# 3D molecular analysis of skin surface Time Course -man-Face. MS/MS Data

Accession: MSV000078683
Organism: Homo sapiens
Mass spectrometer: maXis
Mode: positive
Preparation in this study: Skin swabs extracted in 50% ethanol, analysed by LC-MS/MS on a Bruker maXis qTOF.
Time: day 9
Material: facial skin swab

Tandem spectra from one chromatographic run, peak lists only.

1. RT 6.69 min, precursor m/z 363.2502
> 60 %: 363.2514
5–25 %: 112.9898, 121.9381, 207.0994, 217.0373, 223.1255, 242.0377, 275.2026, 292.9391, 307.9272, 322.1237, 325.2426, 329.1090, 346.6535, 361.2173
≤ 5 %: 147.1191, 163.1554, 182.1450, 294.2077, 299.1270, 301.1268, 303.1992

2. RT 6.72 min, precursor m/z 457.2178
> 60 %: 457.2185
25–60 %: 455.3481
5–25 %: 139.1128, 195.1227, 209.1931, 223.9353, 227.2002, 236.1388, 290.2175, 308.2109, 310.2303, 353.2742, 356.7318, 365.3046, 377.3199, 405.0480, 408.4478, 426.1245, 442.2020, 455.2037, 455.2611, 455.3061

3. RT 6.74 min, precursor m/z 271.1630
> 60 %: 271.1633
25–60 %: 109.1010, 140.1075, 179.0932, 225.1847
5–25 %: 99.0794, 125.0947, 156.9392, 174.9149, 197.1906, 205.1623, 229.2048, 235.2037, 242.1867, 253.1552, 253.2185, 257.0876

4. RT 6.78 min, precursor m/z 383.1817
> 60 %: 383.1834
5–25 %: 113.1360, 271.1624, 317.2029, 349.8408, 380.7488
≤ 5 %: 120.9622, 123.1125, 142.9402, 215.8137, 242.0628, 248.9829, 268.1989, 272.1803, 293.1678, 300.2920, 337.7553, 359.2341, 380.2946, 380.3453, 381.3199, 381.3782

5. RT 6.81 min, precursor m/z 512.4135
> 60 %: 495.3878, 512.4174
5–25 %: 177.1144, 221.1444, 246.2362, 257.2555, 283.1775, 312.7768, 327.2032, 328.2084, 345.3286, 380.3605, 391.9842, 403.1312, 451.3647, 496.3875, 497.4049, 509.2945, 509.7885, 510.2620, 510.3061, 510.8196

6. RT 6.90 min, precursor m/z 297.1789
> 60 %: 297.1810
5–25 %: 91.0510, 105.0671, 111.0289, 120.0053, 137.0942, 139.1362, 155.0351, 158.9627, 177.9259, 179.1359, 217.0963, 236.2121, 245.2410, 253.2439, 263.2383, 281.2450, 283.2642, 291.3577, 295.1477, 295.2161, 295.2572

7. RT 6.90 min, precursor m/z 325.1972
> 60 %: 323.2701, 325.1980
25–60 %: 182.0888, 267.1934, 281.2484, 282.2707, 283.1005, 297.2749, 323.2360
5–25 %: 119.0805, 137.1339, 165.1268, 217.2048, 231.1978, 306.2257, 310.3388, 317.1887
≤ 5 %: 309.8446

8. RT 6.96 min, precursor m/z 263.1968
> 60 %: 263.1985
5–25 %: 130.0922, 136.1172, 149.9160, 165.0884, 188.9498, 205.2079, 217.1549, 241.1039, 248.2109, 253.7477, 261.1037, 261.1220, 261.1886
≤ 5 %: 125.9041, 214.0425, 223.0961, 261.1172

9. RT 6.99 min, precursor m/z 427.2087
> 60 %: 427.2101
5–25 %: 425.2118
≤ 5 %: 142.9370, 211.0047, 226.9444, 228.8795, 249.1745, 276.0489, 286.1763, 300.8717, 303.2065, 312.3581, 333.1113, 334.3658, 347.2509, 362.2826, 364.0653, 407.8484, 413.2968, 417.9164, 424.8268, 425.2813

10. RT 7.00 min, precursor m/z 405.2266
> 60 %: 325.2705
5–25 %: 259.1564, 311.1949, 326.2721, 370.2778, 403.2689, 405.2239
≤ 5 %: 211.9859, 223.1258, 273.1761, 279.1627, 315.1361, 324.7909, 325.1282, 325.2143, 325.3938, 339.2567, 342.2068, 363.1924, 363.3517, 371.1170, 375.2502

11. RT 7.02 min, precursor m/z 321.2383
> 60 %: 321.2383
5–25 %: 165.1292, 235.7777, 289.1772, 319.1731, 319.2226
≤ 5 %: 108.9416, 111.1149, 193.8731, 277.1477, 277.2206, 278.2256, 298.1642, 299.9747, 303.2272, 309.8795, 315.1889, 317.6637, 319.6711

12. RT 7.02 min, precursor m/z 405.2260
> 60 %: 325.2695
25–60 %: 326.2772
5–25 %: 101.9889, 160.1720, 162.1051, 217.8769, 220.1655, 229.0540, 259.1499, 279.1659, 292.2279, 297.1684, 327.2740, 339.2460, 361.2376, 365.1216, 365.2014, 365.2661, 391.3499, 401.6658, 402.4001, 403.2709

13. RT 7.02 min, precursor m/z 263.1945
> 60 %: 123.1235, 219.0801, 223.0930, 241.1161, 244.2383, 254.2219, 261.1429
25–60 %: 259.1243

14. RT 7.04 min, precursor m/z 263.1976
> 60 %: 263.1971
25–60 %: 122.0328, 123.1191, 171.8147, 218.0621
5–25 %: 147.1121, 211.8381, 222.1695, 245.0883, 252.8670, 261.1531

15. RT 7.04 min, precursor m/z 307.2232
> 60 %: 307.2236
5–25 %: 125.8282, 129.0659, 159.0607, 168.1946, 187.8379, 197.0816, 231.1040, 247.2865, 248.2360, 249.1588, 264.1950, 269.1482, 269.1874, 288.8964, 294.1842, 305.1260, 305.1747, 305.2170
≤ 5 %: 106.0711, 263.2092, 304.7020

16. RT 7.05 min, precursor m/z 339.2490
> 60 %: 339.2499
5–25 %: 152.9948, 199.0311, 207.1340, 235.1273, 237.8452, 257.2503, 279.1593, 296.2291, 297.1067, 297.1719, 303.1545, 319.2692, 320.2978, 322.2563, 322.7102, 335.6516, 336.8122, 337.0971, 337.2375, 337.2751
≤ 5 %: 275.7414

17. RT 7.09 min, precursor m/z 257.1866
> 60 %: 257.1865
25–60 %: 81.8964, 119.0849, 153.1575, 171.0904, 175.1019, 175.1414, 176.1174, 221.1208
5–25 %: 176.1359, 178.9842, 204.9858, 226.9117

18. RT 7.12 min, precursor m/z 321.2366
> 60 %: 319.2235, 321.2380
5–25 %: 92.9908, 126.9492, 129.8766, 134.9886, 165.9974, 209.1497, 225.1908, 239.2131, 250.9338, 259.2493, 273.1800, 274.1770, 279.2292, 292.9225, 298.1711, 313.0126, 317.6779, 318.2010, 318.8177, 319.3154

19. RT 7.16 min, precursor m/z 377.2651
> 60 %: 377.2655
5–25 %: 235.1364, 374.2990, 375.3065
≤ 5 %: 123.9177, 125.9108, 141.0916, 161.1408, 163.1378, 166.9913, 173.1399, 209.1469, 231.1039, 261.2593, 281.2182, 297.2405, 311.0544, 318.2138, 322.1384, 338.2162, 341.3163, 375.1728

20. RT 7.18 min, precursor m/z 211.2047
> 60 %: 95.0853, 109.1002
25–60 %: 105.0732, 123.1148, 193.1175, 209.1183
5–25 %: 209.1413

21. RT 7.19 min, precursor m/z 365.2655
> 60 %: 365.2692
25–60 %: 363.2515
5–25 %: 124.0862, 220.9402, 225.1223, 226.9536, 239.2625, 243.0797, 260.9539, 311.7465, 322.2244, 324.1494, 325.2253, 326.1412, 326.3102, 346.2763, 358.9040, 361.1472, 363.0901, 363.1584, 363.2125, 363.3784

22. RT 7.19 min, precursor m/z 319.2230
> 60 %: 319.2224
5–25 %: 116.0786, 144.0552, 177.9737, 210.9383, 239.9434, 255.2242, 274.1822, 288.9068
≤ 5 %: 273.1829, 291.0624, 317.2066

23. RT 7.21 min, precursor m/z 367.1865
> 60 %: 365.2674, 367.1876
5–25 %: 105.0733, 125.0949, 129.1090, 142.9342, 144.9357, 161.1385, 185.1419, 194.7917, 243.9028, 258.8108, 281.0951, 305.1473, 311.1495, 338.2972, 346.1691, 365.1407, 365.2058

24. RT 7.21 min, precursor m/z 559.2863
> 60 %: 559.2881
5–25 %: 85.9069, 142.9369, 142.9537, 237.0787, 259.1759, 269.2399, 281.3053, 288.2138, 319.2162, 324.2033, 368.1862, 386.4717, 424.8970, 435.3275, 439.3370, 455.3246, 479.3351, 480.3374, 522.3235, 527.0694, 557.3317

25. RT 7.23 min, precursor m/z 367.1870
> 60 %: 365.2683, 367.1910
5–25 %: 133.1130, 142.0721, 142.9346, 145.0219, 149.1300, 175.1493, 226.9566, 230.2245, 232.9747, 235.2496, 253.2281, 261.2563, 282.1738, 297.1687, 303.1894, 323.2041, 335.3056, 350.3437, 365.1828, 365.3122

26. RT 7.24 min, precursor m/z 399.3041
> 60 %: 397.1956, 399.3014
25–60 %: 397.2782
5–25 %: 135.0535, 145.1034, 161.0601, 163.0820, 171.1372, 221.0674, 289.2012, 310.3179, 328.2761, 341.1621, 347.4180, 354.3336, 363.2874, 369.6507, 371.3588, 379.1894, 381.3824, 385.7324, 394.8900

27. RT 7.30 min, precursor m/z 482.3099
> 60 %: 482.3126
5–25 %: 210.1153, 221.1503, 229.2200, 269.2529, 285.2782, 331.3195, 345.2143, 367.1900, 373.2060, 435.3772, 443.3495, 480.3011
≤ 5 %: 237.2319, 293.1749, 311.1635, 329.1711, 420.2042, 420.9553, 421.3310, 480.2444, 480.3534

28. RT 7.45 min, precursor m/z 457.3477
> 60 %: 457.3471
5–25 %: 130.9905, 271.7996, 309.0883, 313.6822, 314.2217, 323.2469, 339.2262, 345.2030, 345.2437, 353.2366, 379.3094, 397.2685, 411.2036, 413.6894, 415.2534, 439.3562, 447.7057, 455.1779, 455.3131, 455.5432, 455.7089

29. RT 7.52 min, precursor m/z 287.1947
> 60 %: 287.1936
5–25 %: 134.0030, 168.1507, 181.7880, 187.1320, 206.1926, 210.8051, 211.8612, 226.2239, 243.2315, 244.2365, 245.2371, 262.2477, 264.0073, 268.2704, 285.3216
≤ 5 %: 123.1544, 206.2641, 228.2655

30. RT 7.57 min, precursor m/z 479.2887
> 60 %: 479.2905
5–25 %: 221.0910, 261.1307, 283.1608, 283.2579, 349.2863, 353.2366, 367.1745, 367.2813, 371.2167, 397.2903, 405.2480, 409.2847, 409.3169, 414.3414, 436.3825, 436.6736, 440.3246, 441.3191, 443.3618, 477.2711, 477.6568
